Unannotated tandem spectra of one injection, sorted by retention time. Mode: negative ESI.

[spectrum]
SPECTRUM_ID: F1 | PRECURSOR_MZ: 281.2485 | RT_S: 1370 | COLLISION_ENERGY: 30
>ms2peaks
116.9724 <4>; 281.2486 <100>

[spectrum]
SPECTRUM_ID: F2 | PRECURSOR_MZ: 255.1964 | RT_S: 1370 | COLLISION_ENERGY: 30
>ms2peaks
255.2034 <3>; 255.2328 <100>

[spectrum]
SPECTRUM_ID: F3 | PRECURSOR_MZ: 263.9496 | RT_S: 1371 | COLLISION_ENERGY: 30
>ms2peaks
118.9568 <83>; 261.8108 <100>

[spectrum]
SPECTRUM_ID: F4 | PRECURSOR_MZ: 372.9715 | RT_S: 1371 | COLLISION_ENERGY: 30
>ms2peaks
59.0138 <24>; 61.9883 <100>;
72.0067 <12>; 127.0010 <14>;
143.9919 <30>; 240.2600 <11>;
240.9649 <12>; 283.9746 <11>;
321.2047 <11>

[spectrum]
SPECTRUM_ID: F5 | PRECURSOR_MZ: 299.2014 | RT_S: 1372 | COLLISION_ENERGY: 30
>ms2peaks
59.0139 <46>; 61.0089 <14>;
189.1839 <16>; 199.8650 <14>;
217.0032 <37>; 239.1581 <21>;
269.8839 <19>; 299.1997 <100>

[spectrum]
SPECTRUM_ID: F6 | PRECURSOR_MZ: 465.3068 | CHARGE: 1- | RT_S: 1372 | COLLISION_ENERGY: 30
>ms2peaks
59.0138 <100>; 73.9914 <12>;
87.0858 <13>; 405.2898 <51>

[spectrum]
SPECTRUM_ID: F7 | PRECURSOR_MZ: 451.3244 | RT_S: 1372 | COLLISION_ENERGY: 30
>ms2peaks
92.0217 <8>; 121.0294 <100>;
253.7801 <10>; 345.8472 <9>;
419.9148 <9>

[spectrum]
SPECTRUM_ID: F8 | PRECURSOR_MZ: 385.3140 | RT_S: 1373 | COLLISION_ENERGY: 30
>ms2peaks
59.0138 <41>; 79.0767 <32>;
369.2835 <100>; 385.3133 <81>

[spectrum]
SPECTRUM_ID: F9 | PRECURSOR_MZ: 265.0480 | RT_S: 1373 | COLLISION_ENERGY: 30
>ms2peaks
53.1088 <9>; 81.4501 <8>;
93.7028 <9>; 113.6394 <9>;
121.0294 <100>; 152.7243 <10>;
154.4103 <8>; 157.6502 <9>;
251.0833 <10>

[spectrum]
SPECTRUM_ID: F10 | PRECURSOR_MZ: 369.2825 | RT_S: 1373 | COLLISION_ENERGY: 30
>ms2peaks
59.0138 <48>; 61.9882 <32>;
99.0091 <33>; 110.0306 <15>;
146.9661 <20>; 195.8323 <16>;
249.0317 <15>; 369.2826 <100>

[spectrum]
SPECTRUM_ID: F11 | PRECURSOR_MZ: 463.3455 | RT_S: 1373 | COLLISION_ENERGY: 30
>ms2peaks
59.0139 <33>; 61.9544 <13>;
89.0673 <14>; 121.0298 <16>;
283.2655 <100>; 389.2297 <16>;
403.3091 <17>; 444.7673 <13>

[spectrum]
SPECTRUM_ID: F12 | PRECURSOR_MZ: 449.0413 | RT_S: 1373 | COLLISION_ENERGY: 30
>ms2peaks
64.0364 <33>; 121.0296 <100>;
130.8373 <33>; 141.0175 <35>;
203.0338 <82>; 250.1025 <33>;
280.8126 <34>

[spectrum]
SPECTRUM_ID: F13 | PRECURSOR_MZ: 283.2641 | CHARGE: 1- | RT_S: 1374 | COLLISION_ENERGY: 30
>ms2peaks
283.1832 <1>; 283.1988 <1>;
283.2642 <100>; 283.3293 <1>;
283.3464 <1>

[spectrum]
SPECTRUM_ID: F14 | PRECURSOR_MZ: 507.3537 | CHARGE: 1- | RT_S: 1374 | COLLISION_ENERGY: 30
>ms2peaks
59.0138 <100>; 292.2329 <28>;
330.6964 <26>; 447.3335 <27>

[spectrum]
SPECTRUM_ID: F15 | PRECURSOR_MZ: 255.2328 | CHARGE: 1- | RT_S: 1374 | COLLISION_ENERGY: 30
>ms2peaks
255.1617 <1>; 255.2047 <3>;
255.2328 <100>; 255.2869 <1>;
255.3035 <1>

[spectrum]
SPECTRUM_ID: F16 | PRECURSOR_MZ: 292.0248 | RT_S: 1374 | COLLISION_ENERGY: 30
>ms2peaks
59.0139 <40>; 61.9883 <100>;
97.9112 <15>; 193.1607 <33>;
200.0898 <14>; 248.2029 <54>

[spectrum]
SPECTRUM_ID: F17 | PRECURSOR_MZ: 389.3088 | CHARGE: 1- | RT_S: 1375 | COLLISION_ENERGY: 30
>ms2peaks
59.0139 <100>

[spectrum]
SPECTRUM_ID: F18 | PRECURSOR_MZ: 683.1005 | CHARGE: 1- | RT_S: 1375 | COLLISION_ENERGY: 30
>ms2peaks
82.4475 <85>; 169.7047 <85>;
220.1822 <100>; 240.2684 <80>

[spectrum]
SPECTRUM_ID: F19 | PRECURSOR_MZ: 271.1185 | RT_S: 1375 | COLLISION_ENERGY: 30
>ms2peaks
70.6880 <87>; 92.1468 <84>;
227.1291 <100>; 240.7346 <74>

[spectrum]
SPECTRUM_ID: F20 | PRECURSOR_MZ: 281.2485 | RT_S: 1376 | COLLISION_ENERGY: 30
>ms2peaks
116.9723 <4>; 281.2485 <100>

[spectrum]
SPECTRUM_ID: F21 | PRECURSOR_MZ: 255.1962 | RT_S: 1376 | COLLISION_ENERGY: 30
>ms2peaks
255.2042 <3>; 255.2328 <100>

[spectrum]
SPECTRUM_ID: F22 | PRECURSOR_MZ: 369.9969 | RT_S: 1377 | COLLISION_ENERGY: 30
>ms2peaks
59.0139 <100>; 61.9882 <35>;
141.0169 <33>; 227.9740 <26>;
275.0277 <21>; 287.9959 <43>

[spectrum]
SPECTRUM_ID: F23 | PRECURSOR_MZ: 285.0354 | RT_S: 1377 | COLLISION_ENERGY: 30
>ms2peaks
59.0137 <35>; 62.8849 <6>;
94.0170 <7>; 94.9056 <6>;
121.0294 <100>; 203.0324 <31>

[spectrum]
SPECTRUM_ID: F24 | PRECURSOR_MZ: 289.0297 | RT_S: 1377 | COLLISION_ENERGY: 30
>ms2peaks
59.0138 <100>; 60.0172 <11>;
61.9883 <5>; 203.9742 <5>;
204.9748 <10>; 228.9754 <16>;
229.9805 <5>

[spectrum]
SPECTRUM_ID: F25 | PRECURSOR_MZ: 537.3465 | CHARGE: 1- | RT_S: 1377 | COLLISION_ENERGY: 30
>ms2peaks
59.0138 <100>; 61.1005 <43>;
74.6249 <50>; 118.0906 <45>

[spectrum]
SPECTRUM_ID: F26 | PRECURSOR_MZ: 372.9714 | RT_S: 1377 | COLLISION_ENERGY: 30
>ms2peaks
59.0142 <24>; 61.9882 <100>;
127.0002 <25>; 141.0172 <15>;
143.9915 <22>; 229.9076 <13>

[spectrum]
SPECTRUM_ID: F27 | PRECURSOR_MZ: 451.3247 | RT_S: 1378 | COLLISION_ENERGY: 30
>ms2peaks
69.0744 <9>; 121.0293 <100>;
146.9665 <11>; 313.6681 <8>

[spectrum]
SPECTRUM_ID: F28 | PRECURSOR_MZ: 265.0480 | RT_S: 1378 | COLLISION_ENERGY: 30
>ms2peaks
85.7534 <11>; 121.0292 <100>;
122.3590 <10>; 200.7328 <10>

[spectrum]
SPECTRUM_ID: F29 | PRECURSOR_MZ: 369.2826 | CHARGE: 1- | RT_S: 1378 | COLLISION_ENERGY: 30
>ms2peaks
59.0139 <55>; 65.9185 <19>;
99.0089 <44>; 146.9663 <28>;
277.3448 <18>; 278.0675 <18>;
369.2842 <100>

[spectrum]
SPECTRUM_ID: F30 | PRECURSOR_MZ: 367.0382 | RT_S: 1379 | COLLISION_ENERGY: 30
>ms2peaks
59.0138 <11>; 121.0293 <100>;
141.0167 <14>; 203.0324 <51>;
284.2675 <21>; 285.2720 <4>;
308.9697 <10>

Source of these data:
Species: Caenorhabditis elegans
Acquired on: Thermo Orbitrap ID-X Tribrid
Sample: time: day 1 adult; material: whole worms (day 1 adults); genotype: osm-8(dr170) ptr-23(dr180) double mutant; medium: NGM plates with OP50, 51 mM NaCl; method: negative mode lipidomics, C18; sample source: C.Elegans tissue
Study: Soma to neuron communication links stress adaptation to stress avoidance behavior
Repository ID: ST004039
